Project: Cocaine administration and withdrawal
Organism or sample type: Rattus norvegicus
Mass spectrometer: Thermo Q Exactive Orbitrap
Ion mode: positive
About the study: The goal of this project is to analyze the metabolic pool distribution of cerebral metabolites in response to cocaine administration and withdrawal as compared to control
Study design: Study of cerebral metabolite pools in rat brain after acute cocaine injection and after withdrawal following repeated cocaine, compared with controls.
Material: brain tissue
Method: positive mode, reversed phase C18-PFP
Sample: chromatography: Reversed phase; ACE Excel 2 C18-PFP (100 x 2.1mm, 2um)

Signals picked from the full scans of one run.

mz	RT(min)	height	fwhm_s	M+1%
652.9	0.63	3.4e4	2	-
895.0	0.63	3.4e4	4	-
600.1	0.63	3.3e4	9	-
637.8	0.63	3.3e4	3	-
668.9	0.63	3.3e4	2	-
526.1	0.63	3.2e4	4	-
618.6	0.63	3.2e4	2	-
649.3	0.63	3.2e4	2	-
690.0	0.63	3.1e4	3	-
874.4	0.63	3.1e4	3	-
653.6	0.63	3.1e4	4	-
829.5	0.63	3.1e4	3	-
750.2	0.63	3.0e4	2	-
660.1	0.63	2.7e4	2	-
164.0	0.64	1.2e5	2	-
959.9	0.64	4.6e4	2	-
884.0	0.64	4.5e4	3	-
818.0	0.64	4.2e4	5	-
206.3	0.64	3.5e4	2	-
752.0	0.64	3.5e4	7	-
930.7	0.64	3.0e4	4	-
318.2	0.64	8.6e4	2	-
222.2	0.64	7.3e4	2	-
126.1	0.64	6.1e4	2	-
165.0	0.64	6.0e4	1	-
703.9	0.64	4.8e4	5	-
399.0	0.64	4.3e4	2	25
231.0	0.64	4.1e4	2	-
339.9	0.64	4.0e4	2	-
288.1	0.64	2.7e4	2	-
397.8	0.64	2.7e4	2	-
134.2	0.65	1.2e5	4	-
108.0	0.65	1.0e5	2	-
340.9	0.65	6.4e4	2	-
245.0	0.65	5.2e4	2	-
188.1	0.65	3.8e4	2	-
890.9	0.65	2.7e4	2	-
362.8	0.66	7.0e4	1	-
236.7	0.66	5.6e4	2	-
299.3	0.66	5.0e4	2	-
306.2	0.66	1.1e5	2	-
294.8	0.66	8.1e4	2	-
313.0	0.66	3.6e4	3	-
273.1	0.67	8.0e4	2	-
319.3	0.67	3.5e4	2	-
305.5	0.67	4.0e4	2	-
230.2	0.67	3.7e4	3	-
294.3	0.67	2.6e4	3	-
374.8	0.68	8.1e4	3	38
332.1	0.68	7.7e4	2	-
378.1	0.68	6.2e4	3	-
202.1	0.68	6.2e4	3	-
319.9	0.68	6.0e4	2	24
333.2	0.68	5.6e4	3	-
174.2	0.68	5.4e4	3	-
343.8	0.68	4.6e4	2	-
242.1	0.68	4.3e4	2	-
181.0	0.69	1.1e5	4	-
471.9	0.69	9.2e4	2	-
367.8	0.69	8.8e4	2	40
339.1	0.69	7.8e4	2	-
458.6	0.69	6.9e4	2	-
374.1	0.69	5.7e4	3	-
366.9	0.69	5.2e4	2	-
464.9	0.69	4.9e4	3	-
349.1	0.69	4.9e4	3	-
247.2	0.69	4.9e4	4	-
481.9	0.69	4.1e4	4	21
361.0	0.69	3.7e4	6	-
220.1	0.69	2.8e4	3	-
383.8	0.69	1.1e5	2	20
159.1	0.69	9.3e4	2	-
295.0	0.69	8.0e4	3	-
376.7	0.69	7.6e4	2	-
187.2	0.69	6.9e4	4	-
268.1	0.69	5.5e4	4	-
114.3	0.69	5.3e4	4	-
309.0	0.69	3.7e4	3	-
233.1	0.69	3.4e4	5	-
345.0	0.69	3.1e4	3	-
354.9	0.69	3.0e4	3	-
345.9	0.69	2.6e4	2	-
261.0	0.70	6.5e4	2	-
195.0	0.70	6.2e4	5	-
352.9	0.70	6.2e4	2	-
123.2	0.70	4.7e4	3	-
383.0	0.70	4.2e4	3	-
490.0	0.70	4.0e4	2	28
432.1	0.70	3.9e4	3	-
880.7	0.71	1.1e5	3	32
522.7	0.71	9.6e4	2	-
529.8	0.71	8.4e4	2	21
103.3	0.71	4.8e4	4	-
304.3	0.71	4.4e4	2	-
115.2	0.71	3.9e4	2	-
377.9	0.71	3.8e4	2	-
403.0	0.71	2.6e4	3	-
182.0	0.71	6.3e4	13	-
455.0	0.71	6.0e4	2	-
423.0	0.71	2.9e4	3	-
774.7	0.71	2.8e4	4	-
978.3	0.71	2.8e4	3	49
196.0	0.72	7.5e4	2	-
797.0	0.72	5.6e4	2	-
446.1	0.72	5.4e4	2	29
265.0	0.72	5.1e4	2	-
434.8	0.72	5.0e4	2	32
612.6	0.72	4.4e4	2	-
954.6	0.72	3.1e4	4	40
489.3	0.72	2.9e4	2	-
175.2	0.73	9.1e4	3	-
796.6	0.73	5.2e4	4	-
698.9	0.73	4.7e4	2	-
954.3	0.73	4.3e4	3	28
787.8	0.73	3.9e4	3	26
701.7	0.73	9.7e4	2	33
799.8	0.73	4.8e4	2	19
879.4	0.73	4.7e4	3	-
872.2	0.73	3.2e4	2	-
981.8	0.73	3.1e4	1	-
661.6	0.73	2.9e4	2	-
935.3	0.73	2.7e4	3	-
416.8	0.73	2.6e4	3	-
230.3	0.74	1.1e5	3	-
177.0	0.74	8.7e4	2	-
799.2	0.74	6.9e4	2	-
701.1	0.74	3.4e4	4	-
472.0	0.74	3.0e4	4	-
985.8	0.74	3.0e4	2	-
288.1	0.75	9.2e4	3	24
337.0	0.75	8.5e4	2	-
126.0	0.75	5.4e4	5	-
328.2	0.75	5.3e4	3	-
302.8	0.75	5.1e4	2	-
239.1	0.75	2.9e4	4	-
620.1	0.75	4.4e4	3	29
846.9	0.75	3.6e4	2	-
944.7	0.76	5.7e4	2	53
219.1	0.76	2.9e4	4	-
774.3	0.76	2.7e4	3	-
676.9	0.77	6.4e4	5	-
202.0	0.77	3.6e4	11	-
399.7	0.77	2.7e4	5	-
124.3	0.77	1.0e5	11	-
302.0	0.77	6.2e4	3	-
235.2	0.77	6.1e4	2	-
189.2	0.77	5.2e4	3	-
266.1	0.77	4.8e4	4	-
155.1	0.77	3.5e4	12	-
450.7	0.77	3.3e4	2	-
137.2	0.77	3.2e4	11	-
596.9	0.77	3.1e4	2	46
606.7	0.78	1.2e5	2	29
525.6	0.78	9.3e4	2	-
426.9	0.78	9.1e4	2	-
369.7	0.78	6.9e4	2	-
605.9	0.78	3.2e4	3	-
311.2	0.78	2.7e4	4	-
856.5	0.79	8.8e4	2	32
172.2	0.79	3.3e4	4	-
171.1	0.79	1.0e5	3	-
775.7	0.79	6.1e4	3	-
428.7	0.79	5.3e4	2	22
774.8	0.80	4.0e4	3	-
857.1	0.80	2.6e4	3	-
486.1	0.81	7.0e4	3	-
238.1	0.81	5.7e4	7	-
594.0	0.81	3.5e4	3	29
678.1	0.81	3.1e4	3	-
149.1	0.81	3.0e4	5	-
203.1	0.82	7.4e4	3	-
324.9	0.82	4.7e4	2	-
679.0	0.82	3.2e4	3	45
503.9	0.82	6.7e4	3	-
810.0	0.83	4.1e4	3	38
212.1	0.84	7.0e4	2	-
123.2	0.84	5.2e4	4	-
114.2	0.86	7.6e4	11	-
251.2	0.86	4.3e4	4	-
196.1	0.86	3.3e4	3	-
413.7	0.86	3.3e4	3	33
130.2	0.87	8.4e4	2	-
351.2	0.87	5.5e4	2	27
129.2	0.88	1.1e5	2	-
186.1	0.88	1.0e5	11	-
764.2	0.88	2.9e4	2	-
101.2	0.88	3.7e4	12	-
162.2	0.88	3.7e4	6	-
267.1	0.89	1.0e5	2	15
764.8	0.89	9.5e4	2	26
180.2	0.89	5.9e4	9	-
648.8	0.89	3.4e4	2	-
192.1	0.90	6.0e4	6	-
249.1	0.90	5.9e4	3	24
184.3	0.90	5.0e4	5	-
143.2	0.90	4.1e4	11	-
337.1	0.90	3.4e4	2	-
212.2	0.91	4.8e4	2	-
433.9	0.92	9.5e4	2	18
416.8	0.92	8.8e4	2	18
